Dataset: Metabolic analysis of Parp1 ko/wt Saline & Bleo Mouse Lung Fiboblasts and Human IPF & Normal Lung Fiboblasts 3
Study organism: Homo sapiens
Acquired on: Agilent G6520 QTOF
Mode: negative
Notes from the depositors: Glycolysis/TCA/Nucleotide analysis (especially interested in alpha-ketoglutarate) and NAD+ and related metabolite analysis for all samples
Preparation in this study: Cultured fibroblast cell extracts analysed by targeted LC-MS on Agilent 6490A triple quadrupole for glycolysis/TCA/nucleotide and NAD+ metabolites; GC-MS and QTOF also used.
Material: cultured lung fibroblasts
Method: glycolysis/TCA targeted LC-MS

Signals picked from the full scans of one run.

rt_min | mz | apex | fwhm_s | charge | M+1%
29.81 | 345.087 | 1.0e3 | 50 | - | -
29.81 | 177.037 | 9.4e2 | 30 | - | -
29.81 | 968.990 | 7.8e2 | 10 | - | -
29.81 | 309.174 | 6.0e2 | 26 | - | -
29.83 | 269.244 | 6.8e2 | 8 | - | -
29.84 | 130.086 | 5.9e2 | 43 | - | -
29.84 | 176.893 | 5.6e2 | 10 | - | -
29.89 | 299.002 | 7.3e2 | 6 | - | -
29.89 | 262.064 | 7.3e2 | 14 | - | -
29.91 | 195.905 | 7.0e2 | 44 | - | -
29.91 | 357.933 | 6.3e2 | 9 | - | -
29.93 | 423.090 | 7.5e2 | 43 | - | -
29.94 | 347.007 | 7.2e2 | 18 | - | -
29.96 | 258.920 | 1.4e3 | 122 | - | -
29.96 | 271.084 | 9.8e2 | 60 | - | -
29.96 | 417.071 | 9.4e2 | 55 | - | -
29.98 | 223.017 | 6.9e2 | 7 | - | -
29.98 | 183.003 | 6.6e2 | 10 | - | -
29.99 | 248.045 | 1.3e3 | 10 | - | -
29.99 | 1008.004 | 1.2e3 | 79 | - | -
29.99 | 305.021 | 1.0e3 | 12 | - | -
29.99 | 199.171 | 6.8e2 | 8 | - | -
30.01 | 176.989 | 6.9e2 | 22 | - | -
30.01 | 262.058 | 6.0e2 | 7 | - | -
30.04 | 828.987 | 6.8e2 | 75 | - | -
30.04 | 271.154 | 6.7e2 | 13 | - | -
30.04 | 1005.001 | 6.0e2 | 12 | - | -
30.04 | 984.983 | 5.9e2 | 13 | - | -
30.04 | 209.066 | 5.6e2 | 8 | - | -
30.06 | 248.041 | 1.1e3 | 5 | - | -
30.06 | 312.904 | 7.8e2 | 31 | - | -
30.06 | 174.956 | 7.0e2 | 23 | - | -
30.08 | 325.016 | 9.7e2 | 17 | - | -
30.08 | 265.146 | 8.4e2 | 34 | - | -
30.09 | 435.083 | 8.8e2 | 36 | - | -
30.09 | 305.016 | 8.5e2 | 6 | - | -
30.11 | 92.927 | 7.1e2 | 62 | - | -
30.13 | 225.077 | 7.1e2 | 19 | - | -
30.16 | 339.032 | 5.7e2 | 11 | - | -
30.18 | 195.033 | 9.1e2 | 13 | - | -
30.19 | 152.933 | 6.2e2 | 15 | - | -
30.21 | 250.040 | 8.4e2 | 39 | - | -
30.23 | 284.269 | 1.2e3 | 5 | - | -
30.23 | 271.156 | 9.0e2 | 11 | - | -
30.23 | 316.060 | 8.3e2 | 21 | - | -
30.23 | 269.246 | 8.2e2 | 27 | - | -
30.23 | 757.976 | 7.4e2 | 52 | - | -
30.23 | 199.166 | 6.9e2 | 14 | - | -
30.23 | 276.049 | 5.7e2 | 12 | - | -
30.24 | 115.075 | 1.5e3 | 147 | - | -
30.24 | 298.999 | 9.4e2 | 9 | - | -
30.26 | 223.020 | 7.7e2 | 33 | - | -
30.26 | 183.004 | 5.8e2 | 11 | - | -
30.29 | 176.991 | 8.5e2 | 12 | - | -
30.29 | 211.063 | 6.4e2 | 42 | - | -
30.29 | 435.087 | 5.7e2 | 14 | - | -
30.31 | 174.990 | 1.0e3 | 26 | - | -
30.31 | 136.931 | 9.1e2 | 11 | - | -
30.31 | 142.019 | 6.1e2 | 28 | - | -
30.32 | 305.018 | 9.0e2 | 14 | - | -
30.34 | 325.013 | 8.1e2 | 8 | - | -
30.36 | 258.917 | 1.1e3 | 14 | - | -
30.36 | 858.980 | 7.0e2 | 12 | - | -
30.37 | 330.918 | 7.3e2 | 32 | - | -
30.37 | 195.907 | 6.8e2 | 10 | - | -
30.39 | 325.185 | 6.3e2 | 36 | - | -
30.41 | 316.064 | 5.7e2 | 18 | - | -
30.42 | 174.953 | 7.5e2 | 9 | - | -
30.42 | 288.906 | 6.0e2 | 36 | - | -
30.44 | 603.957 | 1.4e3 | 6 | - | -
30.44 | 999.018 | 1.4e3 | 10 | - | -
30.44 | 693.970 | 1.4e3 | 20 | - | -
30.44 | 1046.005 | 1.3e3 | 8 | - | -
30.44 | 796.020 | 1.3e3 | 8 | - | -
30.44 | 357.931 | 1.2e3 | 4 | - | -
30.44 | 121.035 | 1.1e3 | 19 | - | -
30.44 | 242.177 | 1.1e3 | 9 | - | -
30.44 | 978.976 | 9.8e2 | 88 | - | -
30.44 | 828.985 | 9.2e2 | 48 | - | -
30.44 | 303.232 | 8.4e2 | 21 | - | -
30.44 | 960.985 | 8.3e2 | 9 | - | -
30.44 | 882.017 | 7.4e2 | 16 | - | -
30.44 | 209.067 | 6.9e2 | 13 | - | -
30.44 | 968.999 | 6.8e2 | 31 | - | -
30.44 | 709.938 | 6.7e2 | 64 | - | -
30.44 | 242.217 | 6.4e2 | 28 | - | -
30.44 | 692.971 | 6.2e2 | 19 | - | -
30.44 | 962.999 | 5.7e2 | 38 | - | -
30.44 | 924.057 | 5.7e2 | 8 | - | -
30.44 | 249.974 | 5.6e2 | 18 | - | -
30.46 | 265.150 | 8.7e2 | 9 | - | -
30.46 | 177.041 | 8.1e2 | 10 | - | -
30.46 | 158.125 | 6.3e2 | 16 | - | -
30.46 | 1010.022 | 5.9e2 | 45 | - | -
30.47 | 286.098 | 6.8e2 | 6 | - | -
30.47 | 176.893 | 6.7e2 | 32 | - | -
30.47 | 339.028 | 6.7e2 | 26 | - | -
30.49 | 183.005 | 7.3e2 | 17 | - | -
30.49 | 347.012 | 6.2e2 | 25 | - | -
30.51 | 171.101 | 1.0e3 | 18 | - | -
30.51 | 199.171 | 6.8e2 | 7 | - | -
30.51 | 994.026 | 6.6e2 | 43 | - | -
30.51 | 1006.971 | 5.8e2 | 14 | - | -
30.51 | 225.079 | 5.5e2 | 13 | - | -
30.52 | 435.081 | 8.0e2 | 33 | - | -
30.52 | 330.918 | 7.8e2 | 9 | - | -
30.52 | 469.943 | 7.2e2 | 31 | - | -
30.54 | 136.930 | 9.3e2 | 11 | - | -
30.57 | 305.017 | 8.1e2 | 15 | - | -
30.57 | 423.095 | 5.8e2 | 21 | - | -
30.59 | 223.023 | 5.7e2 | 11 | - | -
30.59 | 305.250 | 5.7e2 | 5 | - | -
30.61 | 312.173 | 6.3e2 | 13 | - | -
30.64 | 330.913 | 7.5e2 | 11 | - | -
30.66 | 113.020 | 7.5e2 | 47 | - | -
30.67 | 345.086 | 1.0e3 | 62 | - | -
30.67 | 199.166 | 7.0e2 | 11 | - | -
30.67 | 209.933 | 6.1e2 | 45 | - | -
30.69 | 935.965 | 7.2e2 | 11 | - | -
30.71 | 136.930 | 8.7e2 | 19 | - | -
30.71 | 265.146 | 6.3e2 | 22 | - | -
30.76 | 176.988 | 1.0e3 | 45 | - | -
30.76 | 209.069 | 7.8e2 | 20 | - | -
30.79 | 325.016 | 8.4e2 | 25 | - | -
30.81 | 183.007 | 5.6e2 | 6 | - | -
30.82 | 150.934 | 8.7e2 | 67 | - | -
30.82 | 312.909 | 6.1e2 | 19 | - | -
30.82 | 276.051 | 5.9e2 | 13 | - | -
30.84 | 271.154 | 6.4e2 | 26 | - | -
30.86 | 340.999 | 6.0e2 | 11 | - | -
30.86 | 1036.056 | 5.9e2 | 32 | - | -
30.91 | 969.000 | 7.0e2 | 26 | - | -
30.91 | 174.954 | 6.9e2 | 14 | - | -
30.91 | 303.232 | 6.0e2 | 21 | - | -
30.92 | 608.102 | 8.3e2 | 46 | - | -
30.92 | 423.088 | 7.2e2 | 25 | - | -
30.92 | 183.004 | 7.0e2 | 34 | - | -
30.92 | 330.920 | 6.9e2 | 30 | - | -
30.95 | 242.175 | 6.7e2 | 40 | - | -
30.95 | 347.008 | 6.4e2 | 23 | - | -
30.97 | 263.052 | 1.5e3 | 111 | - | -
30.97 | 176.894 | 7.7e2 | 6 | - | -
30.97 | 339.032 | 6.8e2 | 21 | - | -
30.99 | 173.956 | 8.4e2 | 25 | - | -
30.99 | 312.906 | 6.5e2 | 17 | - | -
30.99 | 195.036 | 6.2e2 | 7 | - | -
31.00 | 262.059 | 7.4e2 | 25 | - | -
31.02 | 305.018 | 1.1e3 | 58 | - | -
31.02 | 113.019 | 6.7e2 | 11 | - | -
31.02 | 195.905 | 6.4e2 | 36 | - | -
31.02 | 1040.317 | 6.3e2 | 12 | - | -
31.02 | 130.087 | 5.9e2 | 31 | - | -
31.04 | 274.050 | 1.4e3 | 273 | - | -
31.04 | 299.003 | 1.0e3 | 36 | - | -
31.04 | 253.214 | 9.9e2 | 7 | - | -
31.05 | 796.020 | 9.4e2 | 37 | - | -
31.07 | 129.089 | 9.2e2 | 10 | - | -
31.07 | 340.997 | 6.0e2 | 6 | - | -
31.07 | 1006.977 | 5.8e2 | 59 | - | -
31.09 | 121.031 | 1.1e3 | 41 | - | -
31.09 | 265.145 | 8.2e2 | 10 | - | -
31.09 | 325.182 | 5.5e2 | 22 | - | -
31.14 | 258.920 | 1.2e3 | 78 | - | -
31.14 | 968.989 | 7.3e2 | 16 | - | -
31.14 | 305.246 | 7.0e2 | 12 | - | -
31.14 | 599.097 | 6.0e2 | 19 | - | -
31.15 | 253.217 | 1.4e3 | 137 | - | -
31.17 | 284.267 | 1.5e3 | 131 | - | -
31.17 | 999.017 | 7.3e2 | 47 | - | -
31.17 | 211.063 | 7.1e2 | 26 | - | -
31.17 | 137.890 | 7.0e2 | 14 | - | -
31.19 | 269.248 | 8.3e2 | 14 | - | -
31.19 | 293.176 | 7.9e2 | 33 | - | -
31.19 | 994.026 | 6.1e2 | 41 | - | -
31.19 | 858.976 | 5.9e2 | 25 | - | -
31.20 | 116.971 | 1.4e3 | 145 | - | -
31.20 | 121.031 | 9.9e2 | 10 | - | -
31.20 | 225.080 | 8.0e2 | 21 | - | -
31.20 | 1036.050 | 6.2e2 | 29 | - | -
31.22 | 276.050 | 6.8e2 | 27 | - | -
31.24 | 603.964 | 6.9e2 | 7 | - | -
31.24 | 197.806 | 5.7e2 | 26 | - | -
31.25 | 265.149 | 6.5e2 | 9 | - | -
31.27 | 209.068 | 7.6e2 | 28 | - | -
31.30 | 274.052 | 1.2e3 | 16 | - | -
31.30 | 962.994 | 6.9e2 | 40 | - | -
31.30 | 828.986 | 6.4e2 | 46 | - | -
31.30 | 262.064 | 6.0e2 | 11 | - | -
31.32 | 227.200 | 1.4e3 | 85 | - | -
31.32 | 286.102 | 6.6e2 | 6 | - | -
31.34 | 935.965 | 1.2e3 | 9 | - | -
31.34 | 357.930 | 1.1e3 | 11 | - | -
31.34 | 785.979 | 1.1e3 | 6 | - | -
31.34 | 223.021 | 7.4e2 | 17 | - | -
31.34 | 152.931 | 7.2e2 | 14 | - | -
31.34 | 469.941 | 5.6e2 | 15 | - | -
31.35 | 265.147 | 6.4e2 | 26 | - | -
31.37 | 136.930 | 7.7e2 | 20 | - | -
31.37 | 195.033 | 6.9e2 | 15 | - | -
31.37 | 312.907 | 6.6e2 | 34 | - | -
31.37 | 116.071 | 5.7e2 | 27 | - | -
31.39 | 225.079 | 6.8e2 | 6 | - | -
31.39 | 994.034 | 6.3e2 | 6 | - | -
31.40 | 171.101 | 9.4e2 | 128 | - | -
31.42 | 345.089 | 9.8e2 | 19 | - | -
31.42 | 197.806 | 6.0e2 | 20 | - | -
31.42 | 984.999 | 5.5e2 | 15 | - | -
31.44 | 271.086 | 1.0e3 | 36 | - | -
31.44 | 347.010 | 6.1e2 | 19 | - | -
31.47 | 262.061 | 8.2e2 | 51 | - | -
31.47 | 325.017 | 7.4e2 | 8 | - | -
31.47 | 339.027 | 6.0e2 | 8 | - | -
31.47 | 176.990 | 5.9e2 | 8 | - | -
31.49 | 286.911 | 8.6e2 | 37 | - | -
31.50 | 316.062 | 1.1e3 | 33 | - | -
31.50 | 177.035 | 7.7e2 | 8 | - | -
31.52 | 269.244 | 8.4e2 | 25 | - | -
31.52 | 305.245 | 7.2e2 | 18 | - | -
31.52 | 132.899 | 6.6e2 | 51 | - | -
31.52 | 174.957 | 5.8e2 | 6 | - | -
31.53 | 330.914 | 8.8e2 | 8 | - | -
31.55 | 176.046 | 1.4e3 | 15 | - | -
31.55 | 242.174 | 7.0e2 | 14 | - | -
31.55 | 209.071 | 6.6e2 | 8 | - | -
31.55 | 715.967 | 6.4e2 | 8 | - | -
31.55 | 709.935 | 5.5e2 | 11 | - | -
31.57 | 242.213 | 5.9e2 | 6 | - | -
31.58 | 174.954 | 7.0e2 | 14 | - | -
31.60 | 999.014 | 7.2e2 | 18 | - | -
31.60 | 305.249 | 5.7e2 | 31 | - | -
31.62 | 209.934 | 7.0e2 | 5 | - | -
31.62 | 209.068 | 6.8e2 | 9 | - | -
31.62 | 339.032 | 6.1e2 | 17 | - | -
31.63 | 345.088 | 9.4e2 | 22 | - | -
31.63 | 608.102 | 7.9e2 | 7 | 2 | 39
31.65 | 884.006 | 7.9e2 | 135 | - | -
31.65 | 195.033 | 7.8e2 | 14 | - | -
31.65 | 271.157 | 7.0e2 | 27 | - | -
31.65 | 173.956 | 6.7e2 | 24 | - | -
31.65 | 92.927 | 6.1e2 | 69 | - | -
31.67 | 311.168 | 1.6e3 | 22 | - | -
31.67 | 796.027 | 7.7e2 | 18 | - | -
31.67 | 152.933 | 7.2e2 | 19 | - | -
31.67 | 223.022 | 6.3e2 | 5 | - | -
31.68 | 968.995 | 5.8e2 | 26 | - | -
31.70 | 176.988 | 9.8e2 | 24 | - | -
31.70 | 250.039 | 7.8e2 | 142 | - | -
31.70 | 157.087 | 5.8e2 | 11 | - | -
31.72 | 174.990 | 9.3e2 | 23 | - | -
31.72 | 225.078 | 7.0e2 | 40 | - | -
31.72 | 142.019 | 5.7e2 | 49 | - | -
31.73 | 796.018 | 7.6e2 | 21 | - | -
31.73 | 984.992 | 5.7e2 | 9 | - | -
31.75 | 435.081 | 8.4e2 | 57 | - | -
31.75 | 293.178 | 8.2e2 | 46 | - | -
31.75 | 423.093 | 7.2e2 | 23 | - | -
31.77 | 340.998 | 6.3e2 | 10 | - | -
31.78 | 151.053 | 9.1e2 | 35 | - | -
31.78 | 469.941 | 6.4e2 | 16 | - | -
31.80 | 305.021 | 1.0e3 | 11 | - | -
31.80 | 112.986 | 7.2e2 | 48 | - | -
31.80 | 223.019 | 6.5e2 | 11 | - | -
31.80 | 249.974 | 6.2e2 | 30 | - | -
31.80 | 982.331 | 6.0e2 | 9 | - | -
31.82 | 183.004 | 7.2e2 | 56 | - | -
31.83 | 339.028 | 6.6e2 | 13 | - | -
31.85 | 265.146 | 7.1e2 | 9 | - | -
31.85 | 347.007 | 6.5e2 | 15 | - | -
31.87 | 329.090 | 7.4e2 | 28 | - | -
31.87 | 709.943 | 7.1e2 | 39 | - | -
31.90 | 197.806 | 5.7e2 | 28 | - | -
31.93 | 828.992 | 7.1e2 | 17 | - | -
31.95 | 311.167 | 1.5e3 | 22 | - | -
31.95 | 129.091 | 1.0e3 | 56 | - | -
31.95 | 271.085 | 8.3e2 | 46 | - | -
31.97 | 183.006 | 7.1e2 | 17 | - | -
31.98 | 195.031 | 6.2e2 | 12 | - | -
32.00 | 248.044 | 1.4e3 | 15 | - | -
32.02 | 199.167 | 7.6e2 | 18 | - | -
32.03 | 116.971 | 1.5e3 | 99 | - | -
32.03 | 1062.017 | 1.1e3 | 198 | 1 | 26
32.03 | 286.910 | 9.0e2 | 15 | - | -
32.03 | 999.021 | 7.5e2 | 12 | - | -
32.03 | 298.997 | 7.1e2 | 11 | - | -
32.03 | 593.982 | 7.0e2 | 11 | - | -
32.03 | 725.521 | 6.8e2 | 47 | - | -
32.03 | 1006.989 | 6.4e2 | 5 | - | -
32.05 | 249.973 | 6.5e2 | 7 | - | -
32.05 | 265.149 | 5.9e2 | 11 | - | -
32.07 | 262.059 | 7.8e2 | 5 | - | -
32.08 | 1176.233 | 1.3e3 | 96 | - | -
32.08 | 357.931 | 9.2e2 | 52 | - | -
32.08 | 269.248 | 6.9e2 | 19 | - | -
32.08 | 968.997 | 6.1e2 | 12 | - | -
32.08 | 1006.978 | 5.6e2 | 8 | - | -
32.10 | 232.926 | 1.4e3 | 10 | - | -
32.10 | 339.028 | 7.3e2 | 32 | - | -
32.10 | 242.176 | 6.9e2 | 31 | - | -
32.11 | 132.900 | 8.0e2 | 19 | - | -
32.11 | 177.042 | 7.3e2 | 15 | - | -
32.11 | 187.097 | 5.7e2 | 4 | - | -
32.15 | 151.050 | 9.9e2 | 11 | - | -
32.15 | 158.082 | 5.7e2 | 39 | - | -
32.16 | 796.022 | 8.1e2 | 15 | - | -
32.18 | 232.923 | 1.3e3 | 36 | - | -
32.18 | 174.991 | 9.7e2 | 19 | - | -
32.18 | 417.075 | 8.9e2 | 68 | - | -
32.20 | 143.107 | 1.4e3 | 89 | - | -
32.20 | 305.020 | 1.1e3 | 28 | - | -
32.20 | 249.975 | 6.2e2 | 13 | - | -
32.25 | 274.050 | 1.4e3 | 28 | - | -
32.26 | 242.219 | 5.8e2 | 22 | - | -
32.28 | 286.910 | 6.6e2 | 16 | - | -
32.30 | 121.033 | 1.2e3 | 7 | - | -
32.30 | 693.970 | 1.0e3 | 93 | - | -
32.30 | 325.015 | 1.0e3 | 35 | - | -
32.30 | 195.031 | 7.3e2 | 29 | - | -
32.30 | 262.065 | 6.0e2 | 15 | - | -
32.31 | 311.165 | 1.5e3 | 6 | - | -
32.31 | 269.243 | 6.9e2 | 15 | - | -
32.31 | 387.017 | 6.1e2 | 22 | - | -
32.31 | 1006.972 | 5.9e2 | 8 | - | -
32.33 | 176.988 | 9.5e2 | 50 | - | -
32.33 | 423.089 | 7.0e2 | 32 | - | -
32.35 | 150.933 | 9.1e2 | 58 | - | -
32.35 | 92.928 | 8.1e2 | 14 | - | -
32.35 | 994.026 | 6.9e2 | 108 | - | -
32.36 | 248.044 | 1.5e3 | 11 | - | -
32.36 | 312.906 | 7.0e2 | 33 | - | -
32.36 | 262.057 | 6.7e2 | 6 | - | -
32.40 | 978.977 | 9.5e2 | 124 | - | -
32.40 | 195.905 | 6.9e2 | 70 | - | -
32.41 | 235.180 | 1.3e3 | 96 | - | -
32.41 | 897.018 | 8.6e2 | 18 | - | -
32.41 | 150.936 | 7.6e2 | 11 | - | -
32.41 | 481.964 | 7.5e2 | 28 | - | -
32.41 | 242.175 | 5.7e2 | 30 | - | -
32.43 | 316.062 | 8.0e2 | 48 | - | -
32.43 | 417.068 | 8.0e2 | 22 | - | -
32.43 | 211.065 | 6.4e2 | 13 | - | -
32.43 | 305.246 | 6.3e2 | 24 | - | -
32.45 | 210.933 | 1.4e3 | 6 | - | -
32.45 | 281.249 | 1.1e3 | 28 | - | -
32.45 | 130.087 | 6.1e2 | 48 | - | -
32.46 | 330.918 | 6.1e2 | 16 | - | -
32.46 | 469.942 | 6.0e2 | 15 | - | -
32.50 | 136.930 | 8.2e2 | 15 | - | -
32.50 | 276.046 | 6.7e2 | 9 | - | -
32.53 | 785.980 | 1.3e3 | 8 | - | -
32.53 | 935.968 | 8.5e2 | 13 | - | -
32.53 | 347.005 | 7.2e2 | 7 | - | -
32.55 | 112.985 | 6.1e2 | 31 | - | -
32.56 | 293.177 | 6.1e2 | 30 | - | -
32.58 | 884.004 | 7.0e2 | 40 | - | -
32.60 | 286.911 | 8.7e2 | 35 | - | -
32.60 | 151.052 | 8.5e2 | 19 | - | -
32.60 | 286.102 | 6.4e2 | 33 | - | -
32.61 | 232.924 | 1.3e3 | 25 | - | -
32.61 | 330.921 | 8.4e2 | 24 | - | -
32.61 | 262.062 | 7.4e2 | 18 | - | -
32.63 | 210.931 | 1.6e3 | 15 | - | -
32.63 | 113.020 | 7.3e2 | 28 | - | -
32.63 | 152.932 | 7.1e2 | 47 | - | -
32.65 | 183.002 | 7.5e2 | 10 | - | -
32.66 | 263.054 | 1.4e3 | 13 | - | -
32.66 | 276.049 | 6.6e2 | 28 | - | -
32.66 | 265.147 | 6.5e2 | 30 | - | -
32.68 | 299.002 | 9.4e2 | 67 | - | -
32.69 | 277.043 | 7.0e2 | 14 | - | -
32.71 | 345.089 | 9.0e2 | 16 | - | -
32.71 | 357.927 | 6.1e2 | 15 | - | -
32.71 | 316.065 | 5.5e2 | 16 | - | -
32.73 | 173.956 | 6.5e2 | 41 | - | -
32.74 | 262.058 | 6.6e2 | 7 | - | -
32.76 | 274.052 | 1.1e3 | 35 | - | -
32.78 | 284.265 | 1.3e3 | 8 | - | -
32.78 | 223.020 | 8.1e2 | 47 | - | -
32.78 | 197.808 | 5.5e2 | 10 | - | -
32.79 | 176.894 | 5.8e2 | 17 | - | -
32.83 | 271.154 | 5.6e2 | 13 | - | -
32.84 | 281.247 | 1.1e3 | 26 | 1 | 33
32.84 | 969.002 | 6.7e2 | 32 | - | -
32.84 | 242.176 | 5.5e2 | 11 | - | -
32.86 | 135.894 | 1.5e3 | 65 | - | -
32.86 | 271.085 | 7.8e2 | 40 | - | -
32.86 | 158.083 | 6.4e2 | 24 | - | -
32.89 | 174.989 | 9.7e2 | 31 | - | -
32.89 | 435.081 | 9.1e2 | 77 | - | -
32.89 | 152.931 | 8.4e2 | 7 | - | -
32.93 | 269.244 | 6.5e2 | 24 | - | -
32.94 | 121.032 | 1.2e3 | 49 | - | -
32.94 | 195.028 | 6.9e2 | 5 | - | -
32.96 | 293.174 | 7.8e2 | 16 | - | -
32.98 | 305.019 | 8.5e2 | 14 | - | -
32.98 | 298.998 | 6.8e2 | 25 | - | -
32.99 | 249.971 | 6.0e2 | 13 | - | -
33.01 | 211.062 | 7.7e2 | 33 | - | -
33.01 | 757.980 | 7.1e2 | 82 | - | -
33.03 | 195.033 | 6.1e2 | 14 | - | -
33.03 | 340.996 | 5.5e2 | 7 | - | -
